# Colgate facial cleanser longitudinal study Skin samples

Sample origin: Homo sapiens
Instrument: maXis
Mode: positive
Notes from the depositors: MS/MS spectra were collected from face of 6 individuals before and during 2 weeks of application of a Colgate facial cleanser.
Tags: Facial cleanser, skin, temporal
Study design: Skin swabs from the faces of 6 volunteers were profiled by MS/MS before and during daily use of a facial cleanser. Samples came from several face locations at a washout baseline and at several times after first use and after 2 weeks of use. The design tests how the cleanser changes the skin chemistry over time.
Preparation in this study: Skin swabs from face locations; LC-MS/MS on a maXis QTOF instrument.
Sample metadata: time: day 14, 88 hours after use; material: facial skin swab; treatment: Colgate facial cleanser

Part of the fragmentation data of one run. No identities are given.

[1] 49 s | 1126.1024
  peak 146.0574 I=2
  peak 188.0696 I=49
  peak 189.0738 I=14
  peak 189.1213 I=2
  peak 202.0689 I=2
  peak 203.0565 I=3
  peak 203.1393 I=7
  peak 204.0475 I=2
  peak 205.0961 I=100
  peak 206.1002 I=12
  peak 245.0107 I=2
  peak 342.9228 I=2
  peak 371.9808 I=2
  peak 398.9060 I=2
  peak 450.8333 I=2
  peak 470.9518 I=2
  peak 570.9709 I=2
  peak 658.0007 I=2
  peak 677.9780 I=3
  peak 714.6133 I=2
  peak 775.4213 I=2
  peak 789.9930 I=5
  peak 790.9904 I=3
  peak 922.0086 I=31
  peak 923.0173 I=11
  peak 924.0042 I=2
  peak 943.9941 I=2
  peak 1005.9586 I=1

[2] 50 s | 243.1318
  peak 81.0444 I=17
  peak 121.1028 I=26
  peak 132.1035 I=45
  peak 133.1064 I=16
  peak 166.0734 I=25
  peak 197.1276 I=60
  peak 198.1257 I=16
  peak 223.2174 I=25
  peak 243.1302 I=100

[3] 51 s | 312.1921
  peak 84.0458 I=9
  peak 116.0686 I=11
  peak 117.9312 I=8
  peak 125.1192 I=8
  peak 130.0530 I=11
  peak 136.0749 I=14
  peak 155.1031 I=8
  peak 165.0539 I=41
  peak 166.0530 I=11
  peak 170.1330 I=11
  peak 177.0163 I=7
  peak 182.0831 I=71
  peak 183.0911 I=8
  peak 197.1275 I=41
  peak 202.0892 I=10
  peak 210.1217 I=13
  peak 213.1236 I=78
  peak 214.1175 I=20
  peak 251.0442 I=6
  peak 251.0936 I=10
  peak 252.9808 I=6
  peak 253.9996 I=6
  peak 257.2015 I=7
  peak 268.0060 I=7
  peak 275.1599 I=7
  peak 285.0783 I=9
  peak 303.2880 I=7
  peak 312.1942 I=100

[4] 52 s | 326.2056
  peak 101.0719 I=18
  peak 116.0736 I=19
  peak 156.0823 I=15
  peak 181.1066 I=9
  peak 183.1434 I=14
  peak 183.9891 I=11
  peak 184.1568 I=16
  peak 195.1203 I=4
  peak 201.1219 I=13
  peak 211.1478 I=47
  peak 213.1226 I=80
  peak 213.1706 I=9
  peak 214.0244 I=10
  peak 219.1104 I=12
  peak 220.8774 I=8
  peak 225.2541 I=15
  peak 235.9883 I=9
  peak 247.1093 I=10
  peak 249.1509 I=7
  peak 267.2652 I=11
  peak 285.2773 I=25
  peak 291.1790 I=7
  peak 324.1071 I=6
  peak 326.2103 I=100

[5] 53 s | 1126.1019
  peak 146.0558 I=4
  peak 159.0904 I=4
  peak 160.0974 I=3
  peak 188.0697 I=43
  peak 189.0754 I=4
  peak 203.0512 I=5
  peak 203.1435 I=2
  peak 204.0571 I=1
  peak 204.1403 I=2
  peak 205.0966 I=100
  peak 206.1000 I=15
  peak 207.0906 I=2
  peak 321.9232 I=1
  peak 546.9555 I=1
  peak 565.9532 I=1
  peak 679.0003 I=1
  peak 722.8195 I=1
  peak 785.3052 I=1
  peak 790.0051 I=2
  peak 790.9861 I=1
  peak 793.9415 I=1
  peak 888.6777 I=1
  peak 922.0068 I=27
  peak 923.0089 I=7
  peak 925.0889 I=1
  peak 943.9557 I=1
  peak 944.0230 I=2
  peak 1091.7290 I=1

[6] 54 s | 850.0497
  peak 225.9353 I=4
  peak 227.9290 I=3
  peak 229.9198 I=6
  peak 232.9133 I=3
  peak 245.9329 I=10
  peak 248.9157 I=4
  peak 319.9353 I=3
  peak 338.9213 I=3
  peak 359.9453 I=5
  peak 403.0861 I=4
  peak 411.1630 I=3
  peak 411.9457 I=4
  peak 440.8423 I=4
  peak 442.0045 I=3
  peak 451.9442 I=6
  peak 564.9664 I=4
  peak 583.9836 I=4
  peak 601.9540 I=3
  peak 655.9599 I=6
  peak 675.9865 I=18
  peak 676.9905 I=5
  peak 693.9713 I=4
  peak 789.9754 I=3
  peak 803.8655 I=3
  peak 808.0013 I=100
  peak 809.0012 I=17
  peak 810.0224 I=6
  peak 812.1868 I=3

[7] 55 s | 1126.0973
  peak 143.0710 I=2
  peak 159.0938 I=2
  peak 170.0679 I=2
  peak 188.0700 I=49
  peak 189.0724 I=11
  peak 190.0781 I=1
  peak 203.0536 I=2
  peak 203.1388 I=4
  peak 205.0965 I=100
  peak 206.0997 I=18
  peak 253.1199 I=1
  peak 339.9497 I=2
  peak 365.1038 I=1
  peak 427.1961 I=2
  peak 433.9450 I=1
  peak 538.0723 I=1
  peak 565.9578 I=1
  peak 566.9849 I=1
  peak 677.9787 I=5
  peak 746.9814 I=2
  peak 789.9828 I=3
  peak 790.9966 I=1
  peak 808.0038 I=1
  peak 878.1555 I=1
  peak 922.0085 I=38
  peak 922.1033 I=1
  peak 923.0170 I=7
  peak 1016.0704 I=1

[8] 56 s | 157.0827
  peak 106.9914 I=16
  peak 157.0826 I=100

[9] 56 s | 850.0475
  peak 172.9637 I=3
  peak 193.9979 I=2
  peak 226.9813 I=2
  peak 227.9210 I=2
  peak 236.9636 I=3
  peak 247.9248 I=3
  peak 248.9189 I=4
  peak 250.9166 I=4
  peak 258.9536 I=4
  peak 271.9330 I=3
  peak 299.9406 I=2
  peak 348.9775 I=3
  peak 351.0602 I=3
  peak 404.9442 I=3
  peak 443.6584 I=3
  peak 515.9825 I=3
  peak 563.9670 I=3
  peak 564.9390 I=3
  peak 583.9779 I=3
  peak 655.9690 I=3
  peak 675.9891 I=16
  peak 678.9735 I=3
  peak 717.1347 I=2
  peak 808.0021 I=100
  peak 808.1387 I=3
  peak 809.0068 I=16
  peak 809.0652 I=3
  peak 850.0469 I=30

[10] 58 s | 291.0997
  peak 116.0483 I=9
  peak 130.0464 I=7
  peak 134.0822 I=12
  peak 140.0379 I=11
  peak 145.0299 I=29
  peak 146.0299 I=6
  peak 147.0322 I=10
  peak 159.0882 I=10
  peak 162.0565 I=100
  peak 163.0674 I=8
  peak 165.0542 I=7
  peak 183.1107 I=11
  peak 188.0865 I=11
  peak 202.1038 I=11
  peak 206.9802 I=17
  peak 228.0652 I=8
  peak 230.0602 I=8
  peak 250.0033 I=7
  peak 251.9760 I=17
  peak 268.9804 I=9
  peak 272.1571 I=9
  peak 273.0872 I=11
  peak 274.0741 I=9
  peak 275.0940 I=10
  peak 275.2632 I=17
  peak 276.1074 I=8
  peak 289.1887 I=10
  peak 291.1022 I=63

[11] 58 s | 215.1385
  peak 109.0286 I=38
  peak 116.0716 I=100
  peak 130.0868 I=50
  peak 140.9987 I=41
  peak 171.1157 I=32
  peak 186.1164 I=47
  peak 189.1122 I=30
  peak 197.0095 I=26
  peak 197.1188 I=25

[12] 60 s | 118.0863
  peak 113.9192 I=5
  peak 118.0865 I=100
